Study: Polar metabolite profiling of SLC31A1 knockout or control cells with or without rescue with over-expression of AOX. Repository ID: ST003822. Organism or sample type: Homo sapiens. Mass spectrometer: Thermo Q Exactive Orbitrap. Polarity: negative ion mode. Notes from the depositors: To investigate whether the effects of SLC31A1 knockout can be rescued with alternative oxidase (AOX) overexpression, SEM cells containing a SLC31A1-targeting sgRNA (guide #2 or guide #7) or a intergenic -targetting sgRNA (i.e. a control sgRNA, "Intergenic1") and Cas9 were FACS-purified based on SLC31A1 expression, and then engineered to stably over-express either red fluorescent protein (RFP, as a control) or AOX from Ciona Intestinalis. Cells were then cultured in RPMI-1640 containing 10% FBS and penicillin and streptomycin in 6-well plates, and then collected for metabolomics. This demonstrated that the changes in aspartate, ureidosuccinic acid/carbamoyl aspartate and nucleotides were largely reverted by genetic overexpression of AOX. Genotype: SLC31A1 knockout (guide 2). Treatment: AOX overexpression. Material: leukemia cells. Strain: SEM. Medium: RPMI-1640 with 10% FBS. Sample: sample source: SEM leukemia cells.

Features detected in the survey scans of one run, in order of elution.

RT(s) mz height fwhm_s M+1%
607 251.041 1.8e5 33 -
607 365.073 1.7e5 48 -
607 425.027 1.2e5 8 -
607 479.085 1.1e5 30 -
607 172.958 1.0e5 14 -
608 417.042 1.9e5 11 -
608 201.004 7.4e5 21 -
608 209.019 3.5e5 17 -
608 310.989 1.0e5 14 -
608 129.056 8.9e4 18 -
608 426.041 8.3e4 9 -
609 593.101 9.7e4 24 -
610 391.033 7.7e5 3 18
610 259.985 7.7e5 4 -
610 367.052 6.3e5 3 13
610 381.049 5.7e5 3 -
610 350.976 3.6e5 3 -
610 385.063 3.4e5 3 -
610 602.988 3.0e5 4 -
610 347.041 2.7e5 12 -
610 351.057 2.7e5 5 -
610 363.038 2.7e5 4 -
610 427.054 2.3e5 3 -
610 276.987 1.6e5 5 -
610 390.037 1.5e5 4 -
610 334.047 1.4e5 6 -
610 260.992 1.3e5 5 -
610 294.083 1.0e5 38 -
610 185.112 9.8e4 18 -
610 164.035 8.5e4 15 -
610 353.053 8.3e4 5 -
611 262.057 1.2e5 13 -
611 140.035 1.0e5 28 -
611 120.999 7.9e4 33 -
613 399.058 1.3e5 17 -
614 351.094 1.4e5 33 -
614 232.046 1.1e5 15 -
614 103.004 9.1e5 12 -
614 337.042 6.6e5 12 16
614 431.084 4.4e5 23 -
614 385.026 2.5e5 18 -
614 407.008 1.8e5 6 -
614 221.030 1.3e5 19 -
614 426.983 9.9e4 12 -
614 175.032 8.3e4 6 -
616 259.984 1.5e6 6 -
616 364.992 1.3e6 3 19
616 276.988 6.1e5 6 -
616 260.993 5.3e5 5 -
616 350.976 4.9e5 6 -
616 361.023 3.7e5 3 -
616 381.049 2.7e5 3 -
616 427.054 2.2e5 3 -
616 360.027 9.0e4 5 -
616 127.004 9.1e5 8 -
616 172.025 5.8e5 14 -
616 86.025 5.8e5 12 -
616 197.996 1.8e5 6 -
616 408.087 1.3e5 33 -
616 205.035 1.2e5 24 -
617 364.005 2.3e5 9 -
617 369.032 1.6e5 12 -
617 129.039 1.3e5 17 -
617 337.090 1.2e5 28 -
617 229.012 1.0e5 15 -
617 198.004 8.1e4 9 -
619 106.023 4.4e5 21 -
619 355.016 1.8e5 11 -
619 107.024 1.2e5 20 -
620 395.028 8.5e5 14 -
620 362.006 4.9e5 14 -
620 394.032 2.3e5 12 -
620 187.025 2.0e5 24 -
620 197.995 1.9e5 12 -
620 527.069 1.9e5 12 11
620 376.021 1.6e5 14 -
620 421.063 1.5e5 19 -
620 463.074 1.4e5 15 29
620 263.944 1.3e5 5 -
620 350.038 1.3e5 14 -
620 304.992 1.0e5 12 -
620 233.030 1.0e5 51 -
620 349.041 9.9e4 21 -
620 396.972 9.6e4 8 -
622 322.045 5.0e5 11 -
622 78.959 7.4e5 12 -
622 407.084 6.2e5 31 -
622 459.078 2.0e5 17 -
622 318.016 1.9e5 9 -
622 275.022 1.6e5 8 -
622 229.977 1.5e5 3 -
622 178.008 1.5e5 18 -
622 133.019 1.3e5 6 -
622 396.032 1.3e5 12 -
622 333.028 1.3e5 8 -
622 356.063 1.3e5 10 -
622 320.015 9.7e4 9 -
622 154.996 8.6e4 14 -
623 333.060 4.6e5 10 -
623 259.023 3.7e5 11 3
623 176.936 1.6e5 11 -
623 194.947 1.5e5 12 -
623 172.958 1.1e5 14 -
623 242.055 8.6e4 11 -
625 295.068 5.2e5 24 -
625 243.062 2.8e5 12 -
625 127.004 9.8e5 6 -
625 273.073 7.3e5 13 -
625 112.988 4.7e5 12 -
625 71.014 3.1e5 17 -
625 259.046 2.5e5 13 -
625 135.019 2.3e5 11 -
625 465.090 1.9e5 12 -
625 462.061 1.8e5 11 -
625 111.020 1.6e5 24 -
625 166.015 1.4e5 78 -
625 140.035 1.0e5 14 -
625 150.002 8.8e4 29 -
625 329.052 8.3e4 15 -
625 143.035 8.3e4 9 -
626 389.073 1.5e5 15 -
626 304.039 9.6e4 15 -
627 319.012 9.6e5 9 -
627 261.949 9.3e5 17 -
627 461.058 8.3e5 11 -
627 88.988 7.2e5 66 -
627 345.058 6.3e5 13 -
627 348.026 5.7e5 6 -
627 537.054 4.9e5 8 -
627 507.044 3.5e5 5 14
627 279.036 2.2e5 22 -
627 321.028 2.1e5 6 -
627 257.031 1.8e5 15 -
627 536.058 1.7e5 9 -
627 213.041 1.6e5 8 -
627 357.970 1.6e5 13 -
627 305.033 1.3e5 8 -
627 247.027 1.3e5 9 -
627 493.064 1.3e5 30 -
627 365.017 1.2e5 5 -
627 451.054 1.2e5 11 -
627 279.073 1.1e5 19 -
627 159.030 1.1e5 38 -
627 539.069 1.1e5 20 -
627 116.007 1.1e5 12 -
627 365.054 1.1e5 5 -
627 463.055 1.1e5 9 -
627 506.048 1.0e5 5 -
627 107.999 1.0e5 17 -
627 521.059 9.7e4 32 -
627 549.987 9.2e4 8 -
627 108.992 8.8e4 20 -
627 271.046 8.8e4 15 -
627 199.025 8.5e4 15 -
627 185.987 8.1e4 36 -
627 509.060 8.0e4 21 -
628 380.065 7.7e5 27 18
628 303.036 7.7e5 14 -
628 136.033 6.8e5 5 -
628 391.033 2.4e5 5 -
628 379.069 1.9e5 28 -
628 197.996 1.8e5 8 -
628 290.100 1.5e5 26 -
628 181.060 1.4e5 11 -
628 481.065 1.4e5 15 27
628 347.003 1.3e5 8 -
628 200.998 1.1e5 68 -
628 174.947 1.0e5 11 -
628 221.061 8.5e4 5 -
629 579.103 1.7e5 15 -
629 395.064 9.4e4 9 -
630 168.991 9.9e5 12 -
630 161.046 8.2e5 14 -
630 391.089 3.1e5 14 -
630 100.040 3.1e5 169 -
630 521.115 1.9e5 16 -
630 326.974 1.6e5 15 -
630 171.139 1.4e5 44 -
630 239.077 1.3e5 11 -
630 324.066 1.2e5 26 -
630 145.051 1.0e5 38 -
630 237.025 9.2e4 12 -
631 392.016 1.3e6 9 -
631 125.024 2.4e5 20 -
631 249.062 1.8e5 11 -
631 130.051 1.5e5 26 -
631 599.111 9.2e4 15 -
631 198.004 8.8e4 12 -
633 135.023 9.2e5 14 -
633 71.014 3.5e5 9 -
633 149.009 1.6e5 8 -
633 156.001 1.1e5 23 -
633 357.047 9.3e4 11 -
633 84.009 8.9e4 8 -
634 377.014 7.9e5 15 -
634 88.988 1.2e6 5 -
634 134.988 4.0e5 6 -
634 338.073 2.0e5 8 -
634 266.088 1.5e5 9 -
634 417.042 9.3e4 15 -
634 467.046 8.2e4 14 -
635 422.964 2.6e5 15 -
636 261.025 7.6e5 12 -
636 247.046 5.1e5 15 13
636 157.012 3.9e5 43 -
636 135.044 1.9e5 11 -
636 207.094 1.4e5 14 -
636 378.017 1.2e5 15 -
636 511.075 1.2e5 32 -
636 272.041 1.1e5 8 -
636 445.054 1.0e5 6 -
636 228.984 9.5e4 12 -
636 206.933 9.5e4 9 -
636 262.057 9.3e4 14 -
636 101.004 8.0e4 12 -
637 437.019 1.3e6 24 -
637 456.993 9.2e5 21 16
637 279.053 5.2e5 27 11
637 438.982 2.5e5 11 19
637 291.036 2.3e5 38 -
637 452.993 1.9e5 14 -
637 647.007 1.7e5 9 17
637 197.009 1.6e5 21 -
637 74.001 1.5e5 12 -
637 105.757 1.4e5 21 -
637 423.255 1.2e5 9 -
637 333.066 1.2e5 9 -
637 154.995 1.2e5 9 -
637 531.084 1.1e5 14 -
637 262.029 1.0e5 8 -
637 403.053 8.3e4 5 -
637 536.960 8.1e4 15 -
639 217.036 1.5e6 15 -
639 332.063 9.4e5 12 -
639 307.048 5.3e5 21 -
639 273.025 3.4e5 21 6
639 289.033 3.2e5 16 -
639 71.014 3.1e5 20 -
639 72.993 2.9e5 11 -
639 350.042 2.8e5 27 -
639 467.085 2.6e5 12 10
639 135.020 2.1e5 9 -
639 438.023 2.0e5 16 -
639 534.968 1.9e5 12 -
639 195.051 1.8e5 8 -
639 459.001 1.8e5 17 -
639 135.986 1.5e5 60 -
639 182.997 1.4e5 6 -
639 140.035 1.2e5 8 -
639 274.057 1.2e5 4 -
639 290.008 1.0e5 15 -
639 86.001 9.8e4 6 -
640 228.997 5.7e5 35 -
640 422.977 2.4e5 15 -
640 99.009 8.0e5 8 -
640 135.071 7.5e5 20 -
640 209.019 7.5e5 20 -
640 365.085 5.6e5 19 -
640 416.041 3.4e5 14 -
640 89.006 1.5e5 14 -
640 368.009 1.2e5 11 -
640 145.051 1.0e5 8 -
640 242.176 9.2e4 5 -
642 88.988 1.5e6 12 -
642 351.038 7.9e5 36 -
642 135.074 3.4e5 9 -
642 207.026 3.0e5 8 -
642 497.056 2.0e5 14 -
642 306.052 1.7e5 14 -
642 445.062 1.5e5 12 -
642 218.039 1.3e5 9 -
642 206.936 1.3e5 12 -
642 593.074 1.1e5 6 -
642 308.052 8.2e4 12 -
643 378.037 8.5e5 27 -
643 423.082 2.3e5 27 -
643 571.091 1.6e5 12 -
643 135.034 1.1e6 20 -
643 311.062 9.1e5 15 -
643 112.988 4.0e5 9 -
643 364.042 3.2e5 18 -
643 527.068 1.6e5 21 -
643 208.047 1.1e5 11 -
643 263.058 1.1e5 5 -
643 519.100 8.5e4 18 -
644 423.252 8.1e4 11 -
645 134.987 5.0e5 14 -
645 317.052 1.6e5 15 -
645 310.989 1.2e5 29 -
645 118.030 1.0e5 38 -
645 127.999 9.7e4 6 -
645 112.004 8.5e4 9 -
645 289.057 8.3e4 5 -
646 282.020 2.2e5 6 23
646 363.069 1.7e6 20 -
646 362.042 5.1e5 23 -
646 566.052 4.3e5 12 35
646 505.989 4.1e5 14 -
646 372.004 1.4e5 8 -
646 263.475 1.3e5 14 -
646 312.066 1.2e5 11 -
646 439.091 1.2e5 8 -
646 154.996 9.3e4 11 -
646 366.088 9.2e4 11 -
646 213.007 8.3e4 9 -
647 317.016 2.4e5 12 -
648 135.025 9.3e5 12 -
648 291.084 5.3e5 25 9
648 364.072 2.5e5 16 -
648 176.020 1.6e5 9 -
648 104.035 1.4e5 12 -
648 106.023 1.3e5 21 -
648 185.009 1.3e5 11 -
648 199.171 1.2e5 72 -
648 353.009 9.1e4 14 -
648 348.058 8.7e4 5 -
649 135.025 8.6e5 11 -
649 578.961 2.0e5 20 -
649 170.994 1.3e5 11 -
649 189.021 1.1e5 18 -
649 120.999 1.0e5 15 -
649 333.058 8.8e4 8 -
651 461.058 5.0e5 15 -
651 78.959 3.2e5 21 -
651 323.029 2.1e5 13 -
651 543.095 1.4e5 14 -
651 134.047 1.3e5 15 -
651 355.052 1.2e5 20 -
651 190.036 1.2e5 37 -
651 87.045 9.0e4 12 -
651 142.015 8.9e4 15 -
651 151.051 8.6e4 14 -
651 359.990 8.6e4 9 -
652 527.958 1.4e5 17 40
652 99.009 8.5e5 8 -
652 87.009 6.5e5 9 -
652 108.004 3.4e5 112 -
652 254.991 3.2e5 12 -
652 135.038 2.1e5 15 -
652 424.964 1.4e5 8 16
652 462.061 1.4e5 14 -
652 171.103 9.0e4 21 -
654 88.988 1.5e6 9 -
654 362.052 1.0e6 14 12
654 335.074 9.8e5 12 14
654 309.047 9.4e5 14 -
654 134.988 3.4e5 20 -
654 391.033 2.7e5 3 -
654 381.048 1.6e5 12 -
654 249.025 1.6e5 13 -
654 633.001 1.2e5 15 -
654 172.958 1.1e5 6 -
654 390.037 1.1e5 5 -
654 352.042 9.8e4 35 -
654 197.913 9.5e4 23 -
655 241.012 3.7e5 11 -
655 281.052 3.1e5 36 -
655 197.996 2.5e5 12 -
655 365.073 1.6e5 40 -
655 132.030 1.3e5 12 -
655 329.052 1.2e5 14 -
655 289.116 1.2e5 12 -
655 154.995 9.7e4 11 -
655 201.052 8.9e4 15 -
657 128.035 9.6e5 93 -
657 299.041 3.3e5 11 -
657 431.084 2.3e5 11 -
657 357.047 1.8e5 12 -
657 570.074 1.8e5 10 -
657 154.004 1.7e5 17 -
657 310.050 1.4e5 14 -
657 154.047 8.8e4 14 -
658 263.041 2.5e5 21 -
658 319.044 2.5e5 15 -
658 417.068 1.5e5 17 29
658 179.020 1.1e5 14 -
658 539.070 1.0e5 14 -
658 145.051 1.0e5 34 -
658 404.028 9.7e4 23 -
658 153.946 8.5e4 11 -
660 451.073 7.6e5 15 18
660 505.084 1.9e5 18 45
660 539.125 1.1e5 27 -
660 134.986 1.1e5 6 -
660 135.041 8.5e4 9 -
661 479.105 1.9e5 27 -
661 154.996 1.5e5 11 -
661 221.030 1.3e5 16 -
661 198.061 1.1e5 35 -
661 201.041 1.0e5 32 -
663 105.019 1.5e6 18 -
663 112.988 4.2e5 6 -
663 303.084 3.0e5 11 -
663 245.030 2.5e5 40 -
663 161.036 1.0e5 18 -
663 159.030 8.6e4 24 -
663 257.031 8.4e4 28 -
664 99.009 7.9e5 20 -
664 135.025 3.9e5 6 -
664 72.993 3.0e5 8 -
